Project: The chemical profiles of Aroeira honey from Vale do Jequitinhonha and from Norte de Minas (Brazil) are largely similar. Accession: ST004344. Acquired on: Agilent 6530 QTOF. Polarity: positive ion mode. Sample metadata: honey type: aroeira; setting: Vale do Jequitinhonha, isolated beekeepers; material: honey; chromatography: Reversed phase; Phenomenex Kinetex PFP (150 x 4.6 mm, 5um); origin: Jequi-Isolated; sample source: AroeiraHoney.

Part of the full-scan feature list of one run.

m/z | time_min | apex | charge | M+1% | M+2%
188.069 | 6.63 | 3.4e3 | 1 | 17 | -
353.134 | 6.63 | 2.7e3 | 1 | 33 | -
391.097 | 6.63 | 2.1e3 | - | - | -
385.085 | 6.63 | 2.1e3 | - | - | -
250.039 | 6.63 | 1.6e3 | - | - | -
117.057 | 6.63 | 1.4e3 | - | - | -
549.161 | 6.63 | 1.4e3 | - | - | -
554.148 | 6.63 | 1.3e3 | - | - | -
556.168 | 6.63 | 1.3e3 | - | - | -
542.186 | 6.63 | 1.3e3 | - | - | -
101.039 | 6.63 | 1.3e3 | - | - | -
375.121 | 6.63 | 1.1e3 | - | - | -
108.082 | 6.63 | 1.0e3 | - | - | -
421.065 | 6.63 | 9.2e2 | - | - | -
332.111 | 6.64 | 3.4e3 | - | - | -
520.203 | 6.64 | 2.9e3 | - | - | -
367.098 | 6.64 | 2.6e3 | - | - | -
553.147 | 6.64 | 1.5e3 | - | - | -
257.980 | 6.64 | 1.3e3 | - | - | -
317.984 | 6.64 | 1.2e3 | - | - | -
702.214 | 6.64 | 1.0e3 | - | - | -
730.161 | 6.64 | 8.9e2 | - | - | -
255.982 | 6.64 | 2.7e3 | - | - | -
299.114 | 6.64 | 2.7e3 | - | - | -
528.145 | 6.64 | 2.5e3 | - | - | -
264.054 | 6.64 | 1.6e3 | - | - | -
392.097 | 6.64 | 1.5e3 | 1 | 35 | -
230.080 | 6.64 | 1.2e3 | - | - | -
451.109 | 6.64 | 9.1e2 | - | - | -
167.034 | 6.64 | 8.9e2 | - | - | -
339.104 | 6.65 | 1.8e3 | - | - | -
449.123 | 6.65 | 9.3e2 | - | - | -
174.147 | 6.66 | 1.0e3 | - | - | -
321.136 | 6.68 | 2.3e3 | - | - | -
342.106 | 6.68 | 1.6e3 | - | - | -
247.115 | 6.68 | 8.9e2 | - | - | -
414.269 | 6.69 | 1.1e3 | - | - | -
276.057 | 6.69 | 1.0e3 | - | - | -
110.011 | 6.70 | 1.7e3 | - | - | -
123.117 | 6.70 | 9.5e2 | - | - | -
